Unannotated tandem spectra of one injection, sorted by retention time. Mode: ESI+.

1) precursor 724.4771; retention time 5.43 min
149.0552/50  182.8856/51  243.0420/47  256.9671/46  288.2917/46  295.1873/53  304.3311/57  310.2708/150  325.0591/47  337.2671/44  353.8532/48  373.2300/44  387.1984/46  397.4467/47  425.9290/49  428.3735/45  430.0454/61  437.1940/1000  437.2690/75  438.0671/54  438.1947/448  439.1996/79  440.1998/72  440.7338/45  441.2055/60  442.4171/44  487.3587/44  523.6744/61

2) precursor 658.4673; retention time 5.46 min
179.7886/128  189.0495/99  214.9746/122  227.2128/91  244.2618/1000  244.9391/91  245.2623/397  246.2599/101  249.0659/110  280.2018/91  288.2951/99  288.3491/114  293.2404/97  299.1071/103  313.3259/110  330.1825/176  361.1331/105  412.2686/97  414.1476/116  433.2005/149  436.6744/141  437.1939/91  439.1786/97  459.2779/103  463.1028/114  497.6635/130  501.0704/109  620.2440/116

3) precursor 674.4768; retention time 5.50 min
286.2737/102  288.2891/1000  289.2921/175

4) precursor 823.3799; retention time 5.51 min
119.0849/45  249.1286/73  265.1081/53  294.2351/44  314.2766/57  328.9122/57  331.0824/54  356.2690/58  366.1061/61  368.1475/50  378.7223/64  387.1905/98  388.1940/59  399.3908/72  409.1753/187  410.1749/54  415.2078/57  437.1908/1000  438.1935/412  438.2503/62  439.1978/183  482.1549/60  555.1096/66  565.1772/53  566.1842/61  634.1426/45  691.1887/46  775.4491/57

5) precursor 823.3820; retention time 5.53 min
135.0809/66  151.0739/92  184.0721/85  230.1799/73  246.1447/77  258.1540/69  281.1323/85  283.1512/61  288.3088/59  308.8420/66  330.0743/65  381.1286/62  392.8594/92  405.2001/73  406.2972/64  409.1723/204  409.3078/58  423.1852/69  430.1034/61  437.1151/76  437.1954/1000  438.1978/257  439.1956/81  440.8384/81  495.1969/68  501.3022/65  540.2338/65  616.8727/66

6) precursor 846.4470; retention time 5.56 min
119.0841/577  120.0891/79  135.0753/171  160.1229/82  164.9325/68  184.0728/139  251.1404/72  252.1432/87  280.2815/86  281.1414/197  282.1365/74  295.1153/89  318.3171/79  393.1268/68  415.2101/1000  415.8936/111  416.2114/267  418.2267/101  436.3044/101  437.1353/122  437.1906/729  438.2000/77  442.2913/70  453.1807/101  573.9578/70  637.8818/79  662.6267/68  724.9317/68

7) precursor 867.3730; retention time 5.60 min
453.1688/1000  454.1722/238  455.1683/106

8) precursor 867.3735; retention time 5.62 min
437.1910/41  452.2775/43  453.1694/1000  453.2498/56  454.1743/306  455.1697/173  456.1706/59

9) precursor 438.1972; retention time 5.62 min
107.0828/86  129.1048/113  135.0831/111  144.1551/124  145.0993/113  151.1299/94  175.1519/113  180.9765/105  214.0865/123  217.1571/98  284.2926/105  288.1971/88  303.1189/364  304.1233/105  313.1920/103  321.2213/94  339.2300/96  339.3033/90  357.2413/100  369.2925/103  376.0769/88  383.3005/107  386.3147/103  397.3158/111  435.6730/94  435.7069/92  436.4915/119  438.1974/1000

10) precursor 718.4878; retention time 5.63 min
118.0848/60  135.0738/61  164.9160/66  168.0849/53  183.0629/58  192.1807/86  204.0847/47  223.8811/49  245.0821/47  247.1277/55  271.1065/60  275.1109/55  281.1389/65  304.2841/1000  304.3379/68  305.2860/185  305.3216/52  306.2834/73  334.9709/70  335.2186/48  337.2522/54  353.9054/57  361.9644/47  437.1887/239  438.1927/76  469.8687/55  518.8181/55  613.1650/51

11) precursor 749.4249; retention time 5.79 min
98.8611/56  119.1003/76  123.1142/54  177.1071/60  184.0757/96  193.1275/73  197.0868/74  246.0482/58  286.0656/56  316.2502/53  329.9230/64  333.1261/59  335.2232/205  335.2810/53  336.2426/58  337.2389/88  337.2735/88  346.8257/66  361.2735/65  416.2199/77  435.1690/68  437.1956/1000  438.1960/397  438.2925/83  439.2012/140  565.4241/59  602.1805/66  664.3642/57

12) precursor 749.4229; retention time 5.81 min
119.0819/97  129.0534/78  145.0540/74  146.0300/83  184.0750/171  186.0769/81  242.0916/86  315.1231/89  327.2455/93  335.2618/94  337.0986/103  338.3047/122  365.2739/78  366.1406/75  397.1220/103  408.3552/77  416.2121/86  437.1939/1000  438.1942/293  439.1971/112  453.1855/102  457.0445/89  473.1971/77  488.1754/93  522.2745/75  542.8242/100  618.8342/87  638.9525/83

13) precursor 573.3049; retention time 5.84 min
156.8797/122  157.0864/130  163.0590/124  184.0782/130  206.0060/144  229.1373/105  231.1516/144  235.1642/97  245.0571/103  267.0112/95  267.2484/99  272.2990/126  279.1512/115  280.9908/134  283.2477/113  293.2024/105  304.1263/140  306.1889/113  311.2496/107  313.2705/1000  314.2719/219  333.1978/122  378.2927/118  386.2794/109  437.1971/124  460.3730/97  471.0844/111  570.2825/99

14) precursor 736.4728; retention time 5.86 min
133.0624/151  134.9977/139  137.0587/137  155.0107/120  184.0723/127  195.0953/182  300.2978/117  301.3011/134  318.3000/453  320.2247/127  320.2567/146  321.2001/130  321.2476/218  322.2696/132  322.8159/125  355.1519/139  361.2767/117  395.1793/130  437.1935/1000  437.2933/194  438.1961/741  439.1988/151  440.1957/134  563.3123/132  580.2281/125  617.2328/120  630.3642/120  720.2410/122

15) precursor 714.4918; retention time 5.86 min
104.1029/95  133.0670/95  140.0677/95  194.1174/101  269.2639/106  270.3283/118  279.1282/101  282.2823/1000  283.2822/154  284.2873/96  300.3055/179  302.2976/90  303.1187/128  316.3163/99  317.3322/109  333.9642/91  335.2586/99  352.9041/95  361.2692/108  398.3191/96  407.1829/158  437.1892/443  438.1968/154  469.1798/90  495.1790/96  542.3253/95  552.7052/104  567.1923/93

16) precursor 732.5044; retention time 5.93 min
130.0820/153  184.0718/147  212.8865/111  238.0654/111  239.0233/117  251.1588/109  265.2434/99  316.3205/417  317.2087/113  317.3223/163  318.2491/125  318.2960/1000  319.3038/139  320.3048/115  324.1628/137  353.1907/103  355.3120/101  361.2265/111  373.1713/131  385.2714/123  419.1899/141  425.1856/103  433.3813/123  435.1705/143  437.1895/594  438.1946/213  474.2122/147  517.3827/103

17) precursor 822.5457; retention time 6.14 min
95.0890/40  130.0912/54  184.0769/47  242.0433/42  282.2785/144  283.2792/46  300.2833/53  339.2895/1000  340.2916/281  352.2856/82  419.2464/53  524.2921/138

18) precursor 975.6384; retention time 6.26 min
104.1048/107  177.9223/64  184.0755/66  274.0898/67  339.2916/59  339.3765/68  420.1804/57  454.3325/51  460.2367/60  470.5152/51  479.3262/55  480.3221/96  485.2499/76  495.2317/71  496.2344/55  496.3414/1000  497.3434/348  497.3915/114  498.3424/77  502.3503/54  502.3882/68  518.2523/74  518.3190/54  523.3662/92  524.2725/57  592.3367/57  601.3600/55  889.7502/68

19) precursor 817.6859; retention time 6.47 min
184.0735/1000  185.0747/109  263.2508/43  522.3611/47  544.3480/103  817.6821/82

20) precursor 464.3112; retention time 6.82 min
122.0225/240  122.1059/289  129.1359/275  133.0841/466  140.0653/284  142.9406/240  175.0967/250  184.0730/333  203.0809/333  239.1961/270  248.9436/235  256.3134/476  263.1634/397  280.1320/284  283.1744/270  306.0605/304  324.8584/284  327.2057/289  337.1612/260  339.2302/245  365.2243/270  369.2927/338  378.3395/235  382.2935/309  393.9158/329  399.2956/348  421.3958/260  464.3052/1000

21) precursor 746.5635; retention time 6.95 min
104.1064/142  133.0852/299  177.1122/380  183.2137/109  184.0732/1000  186.0831/125  222.1417/129  249.2635/111  265.1632/109  294.1840/100  328.2096/124  391.3595/96  415.2404/111  416.0104/105  422.2571/100  449.2499/133  459.2779/102  492.0080/105  547.3264/138  548.3303/161  548.3680/102  551.5700/105  605.5519/109  605.6428/131  606.5452/140  607.5619/114  652.4229/102  744.6581/98

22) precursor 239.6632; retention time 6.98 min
119.0480/361  120.0086/228  137.0749/317  137.1308/248  142.1550/248  147.9651/243  149.0236/262  156.9794/272  157.0890/287  165.0986/317  175.1686/228  178.9925/238  182.0880/352  193.1907/139  194.0786/272  196.1026/252  200.1984/208  203.8605/356  204.1201/337  204.1416/238  218.1344/1000  221.1089/134  225.1500/272

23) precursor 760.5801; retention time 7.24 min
168.0685/50  184.0729/1000  185.0793/111  204.0838/56  461.2632/143  648.6205/41  684.6441/47  760.5693/43

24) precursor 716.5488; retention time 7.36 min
117.0908/181  131.0679/121  133.0862/499  133.1101/134  164.9274/134  175.0962/225  177.1149/214  184.0730/1000  185.0743/199  222.1411/132  270.3209/136  281.0201/134  290.0824/121  306.1743/156  313.2757/162  332.1094/112  337.3287/147  341.3008/117  371.2282/205  397.2513/145  422.2885/121  435.2661/117  461.2894/136  486.2957/136  493.1138/140  503.3024/356  503.3719/175  595.5814/138

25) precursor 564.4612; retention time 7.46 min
95.8775/130  118.0868/112  133.0873/106  151.0515/122  162.0476/132  166.0933/116  184.0715/108  188.1074/146  200.9135/114  251.9409/110  269.9356/158  270.2783/1000  270.3173/160  271.2766/188  271.3123/184  285.1709/106  285.3488/114  313.2056/120  321.2043/214  335.2506/112  345.2347/124  382.2538/136  383.3388/146  418.8199/126  448.8488/120  546.4642/144  562.4338/122  564.4600/695

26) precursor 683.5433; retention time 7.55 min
129.0864/48  158.9626/53  177.1142/62  184.0723/194  207.1398/54  212.9677/46  296.9478/72  350.1787/59  351.2239/48  351.8993/46  353.2115/53  353.2648/1000  354.2668/175  354.3192/54  361.2756/56  372.2579/44  388.3167/52  394.2895/53  401.3068/45  403.2763/63  413.2650/44  424.2393/50  429.3189/45  481.3639/46  493.4229/46  497.7419/44  525.1112/49  539.4313/53

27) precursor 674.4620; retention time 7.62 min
126.0535/146  133.0835/139  135.0899/152  168.0615/136  184.0736/196  197.2229/189  209.1044/180  219.1710/180  225.1616/208  259.1767/159  267.1228/446  267.1767/152  301.1281/148  317.2396/180  321.0606/139  323.1841/1000  324.1845/261  346.2680/201  361.2232/141  368.1966/143  415.1739/286  416.1732/148  419.3166/157  433.1852/409  471.2352/721  489.2496/245  490.2508/215  527.3122/180

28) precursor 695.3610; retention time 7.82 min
128.0790/88  130.0867/92  134.0154/82  159.0831/84  165.1060/95  166.0943/130  201.0574/85  238.1608/78  270.1971/85  293.8529/104  298.3542/76  343.2320/84  351.2495/118  361.2761/78  374.2900/78  378.2190/91  413.8072/89  559.7832/76  581.2422/885  581.3835/88  582.2477/320  583.2557/190  586.5068/79  637.3058/1000  638.3127/314  639.3091/82  659.2864/101  692.3116/109

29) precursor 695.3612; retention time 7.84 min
96.0488/146  109.1224/107  163.0942/109  164.1265/121  166.0957/137  167.0809/125  282.2745/115  378.2363/109  397.2553/113  413.1761/123  414.2879/109  449.1414/109  467.2987/150  525.1842/131  525.2296/127  552.5446/143  566.4144/111  566.6699/129  581.2480/603  582.2455/250  583.2500/211  637.3042/1000  637.3735/141  638.3069/238  638.3935/107  639.3024/334  657.4266/119  659.2919/209

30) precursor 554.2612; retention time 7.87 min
102.0605/144  121.0955/147  133.0853/179  153.1626/144  155.0305/150  162.1087/171  163.1506/185  184.0685/229  199.0588/147  214.0779/159  227.9235/168  233.0962/174  253.1620/218  258.9529/153  264.1382/147  277.2120/162  282.2720/176  285.2219/179  298.3033/162  298.3445/176  335.3315/165  339.1717/168  383.3981/162  390.2593/191  419.1816/294  420.2052/315  552.1119/168  554.2640/1000

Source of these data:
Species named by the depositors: Pseudomonas aeruginosa group
MS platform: maXis
Material: sputum culture in artificial CF medium
Setting: pH 6
Project: WinCF pH Experiments
Accession: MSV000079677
